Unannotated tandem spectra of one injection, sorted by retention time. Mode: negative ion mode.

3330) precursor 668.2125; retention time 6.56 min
ProductMz & Height \\
72.9048 & 3 \\
84.9131 & 3 \\
160.8416 & 100 \\
215.9387 & 6 \\
215.9644 & 26 \\
235.0248 & 3 \\
416.0764 & 7 \\
449.1665 & 3 \\
668.2078 & 19 \\

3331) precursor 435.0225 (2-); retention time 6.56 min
ProductMz & Height \\
60.5621 & 1 \\
116.2510 & 1 \\
120.2235 & 1 \\
164.8360 & 2 \\
199.7312 & 1 \\
219.5089 & 2 \\
237.9778 & 1 \\
327.0081 & 3 \\
347.0114 & 2 \\
367.0147 & 1 \\
374.9988 & 1 \\
395.0061 & 2 \\
415.0193 & 3 \\
422.0203 & 1 \\
435.0234 & 100 \\

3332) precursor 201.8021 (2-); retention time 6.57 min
ProductMz & Height \\
61.9874 & 1 \\
141.8675 & 6 \\
159.8780 & 2 \\
159.8930 & 13 \\
164.8357 & 100 \\
166.8327 & 31 \\
184.8761 & 2 \\
201.8019 & 82 \\
215.5794 & 5 \\
219.8454 & 7 \\

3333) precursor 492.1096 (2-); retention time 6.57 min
ProductMz & Height \\
54.2417 & 5 \\
60.7918 & 9 \\
60.7948 & 12 \\
86.7168 & 5 \\
96.9592 & 31 \\
100.8226 & 6 \\
147.3060 & 6 \\
157.8008 & 6 \\
161.6429 & 5 \\
184.8759 & 13 \\
202.8422 & 15 \\
202.8875 & 17 \\
215.5567 & 30 \\
215.5836 & 36 \\
217.8648 & 6 \\
220.8532 & 100 \\
221.8426 & 16 \\
432.0220 & 5 \\
440.7349 & 5 \\
456.1316 & 59 \\
492.1129 & 11 \\

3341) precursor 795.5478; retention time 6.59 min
ProductMz & Height \\
60.9255 & 8 \\
96.9591 & 5 \\
130.0435 & 3 \\
281.2490 & 100 \\
353.7881 & 4 \\
513.2907 & 10 \\
537.5903 & 4 \\
795.5467 & 42 \\

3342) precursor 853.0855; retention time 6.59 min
ProductMz & Height \\
94.9932 & 18 \\
211.2523 & 21 \\
284.1187 & 21 \\
392.0166 & 22 \\
513.3798 & 20 \\
579.0342 & 20 \\
704.7975 & 19 \\
853.0898 & 100 \\

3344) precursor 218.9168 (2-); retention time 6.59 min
ProductMz & Height \\
60.5821 & 5 \\
128.8698 & 8 \\
129.8665 & 17 \\
142.8965 & 6 \\
158.8925 & 7 \\
159.8927 & 5 \\
160.8416 & 100 \\
170.9872 & 16 \\
172.8831 & 5 \\
174.9894 & 37 \\
178.9931 & 20 \\
184.8758 & 7 \\
190.9921 & 11 \\
198.9814 & 11 \\
198.9998 & 23 \\
201.8346 & 20 \\
201.8790 & 10 \\
202.8869 & 11 \\
237.8567 & 5 \\

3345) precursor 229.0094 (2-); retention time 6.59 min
ProductMz & Height \\
50.3892 & 1 \\
60.5804 & 2 \\
80.9158 & 31 \\
86.5555 & 1 \\
92.9947 & 2 \\
99.9247 & 3 \\
100.9249 & 3 \\
125.8726 & 7 \\
132.9334 & 1 \\
138.9656 & 1 \\
140.9957 & 1 \\
142.9919 & 2 \\
157.8628 & 3 \\
161.0014 & 2 \\
167.1435 & 1 \\
178.9917 & 1 \\
180.9903 & 1 \\
181.0087 & 1 \\
181.8970 & 3 \\
182.8288 & 1 \\
182.9547 & 1 \\
185.0207 & 1 \\
185.0586 & 1 \\
186.8740 & 1 \\
188.9972 & 3 \\
202.8866 & 2 \\
204.8845 & 3 \\
208.9852 & 1 \\
209.0034 & 7 \\
211.1338 & 2 \\
218.7467 & 3 \\
229.0100 & 100 \\
246.9316 & 2 \\

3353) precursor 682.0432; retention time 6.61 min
ProductMz & Height \\
57.9007 & 4 \\
60.9266 & 13 \\
61.9874 & 6 \\
97.0512 & 5 \\
143.0109 & 19 \\
160.8414 & 7 \\
213.0142 & 39 \\
229.0091 & 6 \\
338.2346 & 5 \\
453.0337 & 100 \\
650.0497 & 12 \\
682.0429 & 43 \\

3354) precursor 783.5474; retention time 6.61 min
ProductMz & Height \\
60.9263 & 11 \\
72.9371 & 4 \\
124.0543 & 4 \\
132.9788 & 4 \\
151.1519 & 4 \\
234.0781 & 5 \\
269.2495 & 100 \\
269.2820 & 6 \\
293.7256 & 4 \\
363.3129 & 4 \\
493.3120 & 4 \\
513.2883 & 10 \\
701.7413 & 5 \\
783.5482 & 42 \\

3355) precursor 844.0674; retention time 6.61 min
ProductMz & Height \\
60.9245 & 100 \\
126.1159 & 40 \\
162.8412 & 42 \\
185.9375 & 50 \\
328.0079 & 52 \\
346.0439 & 49 \\
625.4431 & 53 \\
701.8845 & 56 \\
704.8380 & 48 \\

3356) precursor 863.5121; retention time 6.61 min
ProductMz & Height \\
60.9300 & 37 \\
60.9335 & 42 \\
69.8977 & 23 \\
120.0777 & 25 \\
132.8909 & 26 \\
145.8120 & 26 \\
213.0136 & 72 \\
616.6158 & 30 \\
629.7394 & 28 \\
710.5072 & 100 \\

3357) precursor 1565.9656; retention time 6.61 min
ProductMz & Height \\
161.2524 & 36 \\
354.0113 & 49 \\
503.6134 & 33 \\
710.6134 & 100 \\
1106.5186 & 35 \\
1162.5558 & 41 \\

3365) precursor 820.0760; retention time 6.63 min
ProductMz & Height \\
120.0651 & 15 \\
141.0196 & 16 \\
144.0787 & 16 \\
172.1018 & 18 \\
214.9501 & 15 \\
225.8324 & 16 \\
296.0302 & 18 \\
566.7988 & 17 \\
679.8511 & 18 \\
820.0737 & 100 \\

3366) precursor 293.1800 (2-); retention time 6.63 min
ProductMz & Height \\
92.9946 & 2 \\
96.9592 & 49 \\
103.9190 & 1 \\
112.9706 & 1 \\
128.2908 & 1 \\
162.8386 & 1 \\
164.8358 & 2 \\
191.6309 & 1 \\
210.0373 & 1 \\
244.9838 & 2 \\
252.9903 & 4 \\
272.9982 & 4 \\
293.1799 & 100 \\

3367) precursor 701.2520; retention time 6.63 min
ProductMz & Height \\
73.0671 & 5 \\
127.8700 & 6 \\
160.8425 & 9 \\
162.8386 & 100 \\
241.8837 & 7 \\
243.8813 & 12 \\
488.5078 & 6 \\
701.2584 & 37 \\

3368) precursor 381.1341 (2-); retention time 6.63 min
ProductMz & Height \\
50.4076 & 2 \\
60.9323 & 4 \\
70.0187 & 2 \\
75.9679 & 2 \\
82.4610 & 2 \\
96.9592 & 10 \\
113.8767 & 3 \\
118.4178 & 2 \\
125.8731 & 3 \\
126.8804 & 6 \\
154.0531 & 9 \\
206.9513 & 3 \\
208.0759 & 14 \\
240.0659 & 10 \\
245.7444 & 3 \\
298.8882 & 2 \\
300.9873 & 3 \\
301.7094 & 7 \\
320.9984 & 8 \\
340.9811 & 13 \\
360.9971 & 7 \\
381.1354 & 100 \\

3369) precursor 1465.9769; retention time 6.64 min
ProductMz & Height \\
106.0060 & 43 \\
406.4660 & 53 \\
709.0519 & 100 \\
709.1960 & 96 \\
1305.9990 & 61 \\

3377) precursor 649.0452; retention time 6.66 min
ProductMz & Height \\
100.9197 & 1 \\
213.0137 & 2 \\
216.2453 & 1 \\
250.0635 & 1 \\
327.0053 & 1 \\
347.0106 & 1 \\
367.0212 & 1 \\
387.0229 & 2 \\
435.0228 & 14 \\
521.0138 & 1 \\
580.0510 & 3 \\
599.0501 & 1 \\
629.0359 & 4 \\
649.0461 & 100 \\

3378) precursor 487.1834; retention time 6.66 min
ProductMz & Height \\
67.9451 & 3 \\
73.0397 & 76 \\
85.0396 & 8 \\
127.9701 & 3 \\
162.8393 & 4 \\
173.0574 & 6 \\
218.1177 & 7 \\
218.1432 & 17 \\
246.9760 & 3 \\
259.1069 & 100 \\
363.9383 & 3 \\
487.1831 & 67 \\

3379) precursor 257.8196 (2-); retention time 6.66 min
ProductMz & Height \\
203.8319 & 2 \\
218.1649 & 1 \\
219.8455 & 47 \\
221.8425 & 100 \\
257.8194 & 2 \\

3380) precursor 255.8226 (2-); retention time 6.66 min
ProductMz & Height \\
201.8350 & 1 \\
217.8502 & 2 \\
219.8456 & 100 \\
255.8225 & 2 \\

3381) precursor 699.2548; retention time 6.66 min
ProductMz & Height \\
60.9224 & 14 \\
125.8723 & 14 \\
160.8415 & 100 \\
234.8350 & 5 \\
241.8846 & 15 \\
249.1866 & 5 \\
339.8901 & 5 \\
699.2513 & 35 \\

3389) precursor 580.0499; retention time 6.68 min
ProductMz & Height \\
57.9944 & 1 \\
60.9254 & 2 \\
60.9284 & 1 \\
99.0028 & 1 \\
101.0044 & 1 \\
142.8920 & 1 \\
167.0298 & 1 \\
192.8926 & 1 \\
264.2114 & 1 \\
276.2641 & 1 \\
299.9859 & 1 \\
316.9400 & 1 \\
367.0346 & 9 \\
491.0422 & 1 \\
511.5431 & 1 \\
559.0347 & 2 \\
560.0424 & 2 \\
580.0500 & 100 \\

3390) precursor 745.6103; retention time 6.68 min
ProductMz & Height \\
60.9223 & 100 \\
88.7549 & 45 \\
169.3004 & 53 \\
205.6233 & 45 \\
247.0933 & 43 \\
279.4767 & 44 \\
702.6248 & 54 \\

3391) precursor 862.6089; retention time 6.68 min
ProductMz & Height \\
101.0695 & 37 \\
128.8697 & 35 \\
213.0139 & 84 \\
219.0085 & 60 \\
219.0332 & 100 \\
312.9413 & 36 \\
319.7144 & 34 \\
722.0231 & 42 \\

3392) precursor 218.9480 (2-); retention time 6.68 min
ProductMz & Height \\
60.8104 & 6 \\
61.9875 & 5 \\
127.8692 & 7 \\
128.8708 & 4 \\
129.8663 & 13 \\
132.9903 & 7 \\
158.8919 & 5 \\
159.8933 & 5 \\
160.8416 & 100 \\
170.9870 & 11 \\
174.9900 & 29 \\
175.0369 & 6 \\
178.9924 & 12 \\
184.8760 & 8 \\
190.9923 & 6 \\
198.9818 & 13 \\
198.9994 & 15 \\
201.8343 & 17 \\
201.8788 & 10 \\
202.8869 & 8 \\
215.4872 & 36 \\

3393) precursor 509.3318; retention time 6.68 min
ProductMz & Height \\
79.9563 & 82 \\
80.9641 & 6 \\
108.0495 & 5 \\
109.0137 & 4 \\
125.8722 & 6 \\
162.9260 & 5 \\
163.0765 & 16 \\
243.0340 & 16 \\
283.9953 & 5 \\
289.2177 & 5 \\
469.0084 & 5 \\
509.3320 & 100 \\

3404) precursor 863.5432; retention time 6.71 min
ProductMz & Height \\
213.0139 & 22 \\
215.9845 & 100 \\
257.1392 & 10 \\
372.1645 & 11 \\
450.7281 & 12 \\

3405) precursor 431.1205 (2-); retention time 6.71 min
ProductMz & Height \\
57.0084 & 4 \\
60.7425 & 5 \\
69.4842 & 3 \\
111.6254 & 3 \\
141.3060 & 3 \\
143.0495 & 4 \\
160.8416 & 89 \\
161.8424 & 10 \\
162.8385 & 42 \\
171.0563 & 6 \\
173.0579 & 49 \\
178.0110 & 3 \\
187.0978 & 4 \\
199.0374 & 67 \\
200.0438 & 3 \\
215.9715 & 31 \\
231.0110 & 6 \\
231.0752 & 100 \\
231.1008 & 6 \\
282.3019 & 3 \\
283.1028 & 3 \\
350.9899 & 5 \\
359.6180 & 4 \\
370.9993 & 3 \\
390.9927 & 10 \\
411.0041 & 11 \\

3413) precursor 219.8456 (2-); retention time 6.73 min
ProductMz & Height \\
129.8664 & 1 \\
160.8417 & 13 \\
184.8763 & 1 \\
201.8347 & 1 \\
201.8810 & 1 \\
202.8871 & 2 \\
219.8455 & 100 \\
237.8570 & 1 \\

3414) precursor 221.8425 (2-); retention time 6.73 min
ProductMz & Height \\
154.9917 & 1 \\
162.8386 & 18 \\
176.8369 & 2 \\
184.8763 & 1 \\
186.8729 & 1 \\
202.8872 & 1 \\
203.8321 & 3 \\
204.8839 & 1 \\
215.7691 & 1 \\
215.7957 & 1 \\
219.8458 & 1 \\
221.8425 & 100 \\

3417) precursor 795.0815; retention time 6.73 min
ProductMz & Height \\
60.9213 & 23 \\
60.9243 & 34 \\
281.2504 & 100 \\
350.0513 & 18 \\
570.3051 & 21 \\
702.3633 & 36 \\
795.0765 & 62 \\

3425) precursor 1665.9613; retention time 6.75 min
ProductMz & Height \\
218.7111 & 100 \\
1522.1532 & 24 \\

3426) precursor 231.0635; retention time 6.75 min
ProductMz & Height \\
84.9375 & 2 \\
99.9248 & 14 \\
100.9326 & 5 \\
115.9197 & 8 \\
116.9275 & 9 \\
116.9950 & 4 \\
127.8697 & 21 \\
128.8770 & 3 \\
129.9355 & 5 \\
140.9597 & 7 \\
142.9433 & 5 \\
143.9509 & 7 \\
144.9229 & 3 \\
147.0611 & 4 \\
154.8228 & 2 \\
156.9540 & 4 \\
159.0421 & 46 \\
159.8598 & 5 \\
167.0673 & 26 \\
175.9413 & 18 \\
181.8966 & 7 \\
182.9872 & 5 \\
183.0057 & 3 \\
184.9500 & 23 \\
186.9170 & 3 \\
186.9335 & 6 \\
187.0734 & 9 \\
187.9420 & 10 \\
190.9919 & 15 \\
191.0098 & 2 \\
202.8863 & 3 \\
210.7941 & 2 \\
210.9812 & 6 \\
211.0006 & 16 \\
215.9612 & 21 \\
231.0638 & 100 \\

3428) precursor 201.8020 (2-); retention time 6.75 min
ProductMz & Height \\
61.9874 & 2 \\
141.8675 & 6 \\
159.8782 & 2 \\
159.8931 & 13 \\
164.8357 & 100 \\
166.8328 & 32 \\
184.8761 & 2 \\
201.8019 & 87 \\
217.3935 & 3 \\
219.8454 & 8 \\

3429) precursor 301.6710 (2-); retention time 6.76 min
ProductMz & Height \\
54.9745 & 13 \\
57.0877 & 14 \\
60.6353 & 20 \\
79.6303 & 14 \\
97.3495 & 13 \\
178.7181 & 12 \\
217.3796 & 100 \\
221.8431 & 52 \\
223.8401 & 18 \\
240.9882 & 22 \\
260.9973 & 18 \\
262.8818 & 22 \\
263.8896 & 100 \\
265.8878 & 57 \\
281.0046 & 16 \\

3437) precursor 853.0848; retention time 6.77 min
ProductMz & Height \\
60.9082 & 18 \\
213.0139 & 19 \\
565.9715 & 19 \\
763.8049 & 21 \\
853.0886 & 100 \\

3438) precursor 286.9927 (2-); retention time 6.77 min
ProductMz & Height \\
52.1877 & 2 \\
59.0240 & 4 \\
60.9247 & 5 \\
60.9279 & 4 \\
62.7614 & 2 \\
79.5243 & 2 \\
140.1261 & 2 \\
198.9989 & 3 \\
205.4601 & 2 \\
206.9863 & 3 \\
216.9884 & 3 \\
218.9864 & 3 \\
226.9931 & 6 \\
236.9956 & 5 \\
238.9933 & 3 \\
246.9991 & 7 \\
266.9849 & 26 \\
286.9925 & 100 \\

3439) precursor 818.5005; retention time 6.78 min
ProductMz & Height \\
60.9226 & 35 \\
60.9668 & 22 \\
127.8971 & 19 \\
180.1994 & 22 \\
275.2034 & 100 \\
319.2173 & 22 \\
376.4117 & 23 \\
656.1124 & 24 \\
701.6223 & 21 \\

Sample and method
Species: Danio rerio
Acquired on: Thermo Q Exactive HF-X Orbitrap
Sample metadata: time: 4 weeks; material: muscle; method: reversed phase C18, positive/negative switching, lipidomics; genotype: tango2 mutant; chromatography: Reversed phase; ACQUITY UPLC BEH C18 (100 x 2.1mm,1.7um)
Data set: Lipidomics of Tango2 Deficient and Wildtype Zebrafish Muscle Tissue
